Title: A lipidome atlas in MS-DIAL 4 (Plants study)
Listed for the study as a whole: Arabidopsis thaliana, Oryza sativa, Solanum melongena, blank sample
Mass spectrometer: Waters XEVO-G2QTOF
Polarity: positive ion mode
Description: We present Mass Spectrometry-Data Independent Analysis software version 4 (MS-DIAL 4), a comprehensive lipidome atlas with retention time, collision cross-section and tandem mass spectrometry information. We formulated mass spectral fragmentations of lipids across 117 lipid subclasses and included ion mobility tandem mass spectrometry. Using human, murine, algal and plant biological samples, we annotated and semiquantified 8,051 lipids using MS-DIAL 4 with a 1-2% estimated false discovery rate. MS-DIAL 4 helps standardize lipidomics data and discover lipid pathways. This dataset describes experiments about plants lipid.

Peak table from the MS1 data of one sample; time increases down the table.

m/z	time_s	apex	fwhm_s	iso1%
353.2709	94	1.3e3	7	-
354.2756	94	5.5e2	3	-
599.4106	94	4.0e2	2	-
601.4218	95	1.4e3	4	-
149.0229	95	8.4e2	6	-
181.1223	95	8.0e2	4	-
129.1043	95	5.5e2	9	-
478.2875	95	3.6e2	1	-
808.4713	95	2.8e2	1	-
449.2662	95	9.9e2	5	-
793.4950	95	6.0e2	3	-
515.3243	95	4.0e2	4	-
251.1868	95	3.9e2	2	-
633.4117	95	3.7e2	4	-
151.0973	95	3.6e2	3	-
277.2119	95	3.6e2	2	-
287.2172	95	3.1e2	1	-
811.5161	95	3.1e2	5	-
600.4158	95	8.1e2	2	-
118.0864	95	7.5e2	2	-
615.3947	95	4.0e2	1	-
537.3054	96	2.0e3	5	-
353.2664	96	1.5e3	3	-
602.4257	96	9.4e2	4	-
660.4226	96	3.2e2	1	-
149.9310	96	1.3e3	47	-
354.2687	96	6.8e2	2	-
619.4349	96	5.5e2	4	-
181.0863	96	3.4e2	3	-
190.9585	96	1.3e3	25	-
792.4843	96	1.0e3	3	-
794.4980	96	9.6e2	3	32
301.2157	96	9.4e2	2	-
213.1840	96	7.6e2	1	-
478.2923	96	1.2e3	5	-
431.2477	96	3.6e2	2	-
546.4028	97	6.4e2	2	-
114.0920	97	3.7e2	2	-
759.4498	97	3.3e2	2	-
399.3228	97	1.7e3	4	-
616.3976	97	5.0e2	2	-
227.1996	97	3.6e2	2	-
279.1567	97	5.6e2	2	-
479.2854	97	5.4e2	3	-
662.4282	97	4.0e2	2	-
234.0581	97	2.9e2	2	-
479.2972	97	9.1e2	2	-
415.3207	97	4.1e2	2	-
198.1608	97	3.5e2	4	-
537.2985	98	1.1e3	1	-
658.4189	98	8.2e2	5	-
111.0896	98	5.3e2	3	-
861.5466	98	3.1e2	4	-
318.1404	98	2.8e2	3	-
403.2324	98	2.6e3	4	21
826.4775	98	1.1e3	2	-
502.3749	98	5.8e2	4	-
129.0967	98	5.6e2	2	-
425.2100	98	4.1e2	2	-
803.4909	98	1.3e3	4	-
799.4559	98	3.8e2	2	-
834.5309	98	2.8e2	2	-
825.4742	99	2.1e3	3	48
353.2629	99	3.6e2	1	-
599.4079	99	4.8e2	3	-
641.4329	99	4.7e2	2	-
862.5658	99	3.6e2	2	-
199.1690	99	1.0e3	2	-
674.4464	99	5.3e2	2	-
329.1595	99	5.1e2	4	-
675.4359	99	4.0e2	2	-
659.4091	99	2.9e2	3	-
841.4651	99	2.9e2	2	-
458.3378	100	7.0e2	2	-
118.0874	100	5.8e2	2	-
504.3234	100	4.2e2	2	-
149.0206	100	1.6e3	1	-
618.4290	100	1.3e3	6	-
804.5020	100	5.0e2	2	-
171.1311	100	3.2e2	2	-
522.3437	100	6.3e2	3	-
641.4184	100	4.5e2	1	-
842.4630	100	2.9e2	2	-
584.4206	100	1.5e3	8	-
302.3046	101	1.4e3	4	22
391.2798	101	7.5e2	2	-
182.9860	101	6.0e2	12	-
780.5502	101	5.1e2	3	-
674.4280	101	4.8e2	3	-
678.4556	101	3.9e2	2	-
397.3052	101	8.8e2	3	-
738.5495	101	6.2e2	5	-
111.0907	101	3.8e2	4	-
603.4312	101	3.1e2	6	-
538.3480	101	1.3e3	2	-
149.9320	101	1.2e3	8	-
155.9743	101	5.0e2	12	-
199.1745	101	4.1e2	3	-
658.4251	101	3.9e2	4	-
410.2802	101	1.6e3	3	-
170.1278	101	1.5e3	8	-
228.2312	101	9.7e2	4	-
118.0850	101	8.2e2	2	-
538.3556	101	7.7e2	3	-
234.0529	101	6.4e2	2	-
205.0869	101	3.6e2	3	-
391.2625	102	8.8e2	3	-
228.1960	102	6.1e2	3	-
616.4075	102	5.6e2	2	-
1001.5650	102	5.0e2	2	-
215.0236	102	4.0e2	4	-
674.4424	102	3.5e2	4	-
144.9831	102	3.4e2	2	-
271.2033	102	3.0e2	2	-
411.2779	102	3.0e2	3	-
258.1148	102	3.9e2	3	-
102.0906	102	3.2e2	4	-
408.2645	103	1.0e3	3	-
617.4212	103	3.3e2	1	-
414.3194	103	6.5e2	3	-
392.2771	103	5.1e2	6	-
187.1233	103	3.6e2	3	-
234.0580	103	3.1e2	3	-
275.2565	103	5.5e2	1	-
539.3457	103	4.2e2	1	-
770.4528	103	3.3e2	1	-
227.2004	103	3.2e2	2	-
319.2795	103	3.2e2	3	-
213.1448	103	3.0e2	2	-
167.1095	103	2.8e2	2	-
530.3628	103	1.0e3	2	-
615.4057	103	8.5e2	3	-
616.4283	103	6.2e2	2	-
694.3934	103	4.2e2	2	-
565.4069	103	3.8e2	2	-
616.3966	104	7.4e2	2	-
585.4261	104	7.2e2	2	-
185.1552	104	4.9e2	2	-
306.2676	104	3.2e2	2	-
658.4006	104	2.8e2	3	-
602.4282	104	1.1e3	2	-
279.1581	104	9.5e2	6	-
633.4179	104	9.0e2	4	45
299.2602	104	3.8e2	1	-
279.2373	104	2.9e2	6	-
171.1417	104	1.4e3	4	-
855.4877	104	7.4e2	1	-
340.3947	104	4.5e2	3	-
290.2361	104	3.5e2	2	-
149.0247	104	9.4e2	3	-
600.4323	104	3.7e2	4	-
289.2366	105	2.0e3	3	17
784.4670	105	6.6e2	3	-
600.4204	105	6.6e2	3	-
617.4220	105	5.8e2	2	-
599.3958	105	5.4e2	2	-
370.2931	105	7.8e2	3	-
784.4757	105	5.5e2	2	-
274.1606	106	8.1e2	3	-
405.2687	106	3.2e2	3	-
556.4422	106	2.8e2	2	-
367.2624	106	2.6e3	3	29
672.4213	106	1.3e3	10	-
486.3493	106	4.2e2	3	-
228.1903	106	3.9e2	3	-
275.1626	106	3.2e2	2	-
648.4675	106	5.5e2	4	-
585.4365	106	4.9e2	3	-
340.3900	106	2.9e2	2	-
349.2526	106	1.5e3	1	-
174.1286	106	1.3e3	4	-
442.3142	106	8.0e2	3	-
860.4952	106	3.9e2	2	-
630.4449	107	5.9e2	4	-
183.0997	107	4.5e2	3	-
604.4401	107	4.3e2	1	-
322.2717	107	8.7e2	4	23
600.4095	107	5.6e2	6	-
673.4237	107	4.9e2	2	-
405.2606	107	4.5e2	4	-
617.4148	107	5.7e2	3	-
812.4995	107	4.5e2	2	-
111.0904	107	3.8e2	2	-
349.2471	107	1.3e3	2	30
487.2967	107	1.1e3	3	-
518.3367	107	3.8e2	3	-
546.3466	107	3.0e2	3	-
630.4198	107	2.9e2	3	-
584.4038	108	9.0e2	2	-
235.2051	108	6.6e2	2	-
241.2103	108	3.9e2	2	-
836.6418	108	1.6e3	3	-
190.9559	108	1.2e3	2	-
672.4329	108	9.1e2	6	-
171.1363	108	4.3e2	4	-
128.1060	108	4.3e2	2	-
1051.0649	108	3.9e2	3	-
836.6578	109	2.4e3	4	-
228.2320	109	2.3e3	6	-
383.3313	109	1.2e3	3	-
